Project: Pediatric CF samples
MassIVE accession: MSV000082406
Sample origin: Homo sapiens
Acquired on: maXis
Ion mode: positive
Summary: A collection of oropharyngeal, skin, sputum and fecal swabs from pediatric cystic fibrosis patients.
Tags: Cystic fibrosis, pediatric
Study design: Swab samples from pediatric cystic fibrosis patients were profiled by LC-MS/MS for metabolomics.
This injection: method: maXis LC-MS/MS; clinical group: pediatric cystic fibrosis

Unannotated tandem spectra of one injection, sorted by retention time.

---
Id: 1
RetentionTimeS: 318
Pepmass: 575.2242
productMz: [337.1029, 261.1070, 365.1331, 338.1037, 366.1376, 262.1124, 339.1094, 519.2943, 335.1786, 201.1251, 109.0966, 125.0942, 337.1691, 179.1015, 196.1005, 209.1504, 233.0773, 136.0713, 568.2927, 237.0972, 183.1143, 155.1033, 115.0457, 573.2209, 417.0780, 211.1103, 229.1354, 281.1596]
abundance: [100, 54, 50, 17, 8, 6, 4, 3, 3, 3, 3, 3, 3, 2, 2, 2, 2, 2, 2, 2, 2, 2, 2, 2, 2, 2, 2, 2]

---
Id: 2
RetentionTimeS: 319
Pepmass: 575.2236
productMz: [337.1008, 261.1073, 365.1324, 338.1075, 366.1407, 262.1120, 201.1229, 233.0784, 163.0676, 284.1665, 125.0957, 259.0901, 444.2289, 321.1980, 339.1164, 461.2511, 261.2277, 159.1126, 367.1351, 380.0931, 213.1116, 134.0898, 145.0450, 206.7797, 303.1527, 193.1607, 263.1190, 275.1265]
abundance: [100, 45, 31, 12, 8, 5, 5, 4, 2, 2, 2, 2, 2, 2, 2, 2, 2, 2, 2, 2, 2, 2, 2, 2, 2, 2, 2, 2]

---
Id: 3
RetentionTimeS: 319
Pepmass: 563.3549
productMz: [563.3571, 561.3324, 337.0984, 449.2823, 505.3103, 179.1030, 157.0987, 447.2630, 379.2023, 365.1396, 322.1702, 421.2498, 355.1487, 319.2395, 181.1624, 503.3053, 494.2640, 489.2849, 220.0495, 213.1051, 378.1808, 288.0119, 116.0623, 97.0608, 177.1090, 305.2182, 318.1347, 287.1415]
abundance: [100, 42, 27, 13, 8, 8, 7, 7, 6, 6, 6, 6, 6, 6, 6, 6, 6, 6, 5, 5, 5, 5, 5, 5, 5, 5, 5, 5]

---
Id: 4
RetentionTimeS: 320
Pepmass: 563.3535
productMz: [563.3576, 337.1053, 561.3362, 447.2712, 227.1282, 149.0557, 146.0234, 361.2336, 405.2418, 261.1022, 307.1490, 262.1512, 333.2048, 249.1374, 337.0636, 251.1249, 347.1578, 188.0911, 97.0603, 317.2130, 389.0514, 305.1714, 449.2843, 115.0519, 325.2018, 312.1756, 362.2534, 175.1416]
abundance: [100, 39, 27, 15, 9, 9, 8, 7, 7, 7, 7, 7, 7, 7, 6, 6, 6, 6, 6, 6, 6, 6, 5, 5, 5, 5, 5, 5]

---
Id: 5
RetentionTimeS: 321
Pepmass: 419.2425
productMz: [419.2377, 107.0820, 149.0529, 295.1479, 347.1860, 362.2301, 130.0603, 321.2039, 250.1368, 256.1674, 147.0782, 296.1418, 361.2356, 400.3179, 135.1133, 165.0777, 149.1284, 171.0716, 227.1297, 235.1059, 175.0662, 206.0931, 219.0936, 109.0599, 232.1213, 123.0780, 210.1281, 417.2579]
abundance: [100, 20, 14, 12, 12, 11, 10, 10, 9, 9, 9, 9, 8, 8, 8, 8, 8, 8, 8, 8, 8, 8, 7, 7, 7, 7, 7, 7]

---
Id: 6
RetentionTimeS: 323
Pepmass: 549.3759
productMz: [337.1025, 338.1043, 549.3755, 547.3613, 233.0775, 339.1082, 145.1017, 234.0782, 325.1504, 528.3112, 171.0720, 355.1487, 124.1161, 277.1852, 339.2314, 362.2281, 151.1085, 339.2037, 337.0610, 451.2555, 244.1687, 485.2440, 233.1156, 285.1170, 334.1075, 264.1660, 178.1105, 503.2243]
abundance: [100, 26, 20, 13, 13, 6, 3, 3, 3, 3, 3, 3, 2, 2, 2, 2, 2, 2, 2, 2, 2, 2, 2, 2, 2, 2, 2, 2]

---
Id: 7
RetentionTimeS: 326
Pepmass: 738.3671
productMz: [424.3030, 373.2738, 355.2599, 371.2530, 426.3218, 149.0564, 337.1046, 331.1833, 295.2210, 356.2678, 315.1199, 425.3096, 327.2124, 165.0807, 265.1707, 391.2881, 426.2560, 374.2794, 117.0850, 311.1831, 427.2544, 265.1351, 332.1426, 335.2171, 429.2510, 550.1574, 247.1464, 313.2314]
abundance: [100, 88, 62, 44, 41, 39, 30, 28, 27, 27, 26, 23, 17, 17, 17, 15, 14, 14, 14, 13, 13, 13, 13, 12, 12, 12, 12, 12]

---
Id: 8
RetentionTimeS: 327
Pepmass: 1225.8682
productMz: [817.5807, 373.2715, 818.5825, 355.2607, 374.2757, 819.5876, 799.5702, 800.5712, 391.2810, 820.5874, 392.2839, 781.5566, 356.2653, 375.2760, 815.5724, 782.5648, 817.6916, 801.5882, 816.5597, 155.0646]
abundance: [100, 62, 56, 20, 16, 15, 13, 9, 8, 4, 4, 3, 3, 3, 2, 2, 2, 2, 2, 1]

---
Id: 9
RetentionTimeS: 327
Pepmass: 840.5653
productMz: [431.2742, 432.2783, 429.2582, 449.2858, 430.2605, 356.2646, 355.2619, 373.2711, 840.5632, 374.2732, 433.2791, 357.2662, 375.2802, 450.2883, 427.3210, 428.3237, 632.9153, 426.3175, 434.2820]
abundance: [100, 30, 22, 10, 7, 6, 6, 6, 5, 5, 5, 3, 3, 2, 2, 1, 1, 1, 1]

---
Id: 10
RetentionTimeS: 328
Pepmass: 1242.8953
productMz: [426.3186, 817.5802, 834.6027, 818.5847, 835.6086, 373.2706, 427.3213, 819.5757, 424.2979, 839.5611, 836.6156, 799.5525, 355.2561, 431.2729, 374.2748, 835.5260, 155.0655, 391.2802, 816.5794, 321.2053, 428.3259, 425.3051, 790.1741, 718.1747, 839.6362, 429.2587, 982.4359, 800.5494]
abundance: [100, 94, 61, 48, 32, 19, 17, 10, 10, 7, 7, 6, 5, 4, 4, 4, 4, 3, 3, 3, 3, 3, 3, 3, 3, 3, 3, 2]

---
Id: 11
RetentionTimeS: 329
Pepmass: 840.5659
productMz: [431.2754, 432.2769, 429.2618, 449.2858, 373.2692, 840.5626, 356.2635, 430.2644, 374.2716, 355.2638, 357.2644, 450.2869, 433.2817, 375.2784, 428.3321, 399.2371, 838.5271, 837.5177, 337.0995, 391.2701, 451.2902, 428.2304, 415.2212, 386.2201, 838.4923, 375.1718, 211.1346, 615.4205]
abundance: [100, 24, 21, 12, 8, 8, 8, 7, 6, 6, 6, 5, 4, 3, 2, 2, 2, 2, 2, 2, 1, 1, 1, 1, 1, 1, 1, 1]

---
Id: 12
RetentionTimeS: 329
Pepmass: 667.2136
productMz: [353.0969, 337.1017, 354.0995, 609.2437, 338.1076, 549.2297, 227.1372, 261.1042, 335.2152, 169.0974, 287.1600, 373.2649, 610.2585, 356.2598, 355.2581, 339.1119, 147.0743, 228.1382, 133.0816, 143.0816, 351.1771, 479.2456, 355.0988, 288.1669, 181.1157]
abundance: [100, 54, 20, 8, 7, 5, 5, 4, 3, 3, 2, 2, 2, 2, 2, 1, 1, 1, 1, 1, 1, 1, 1, 1, 1]
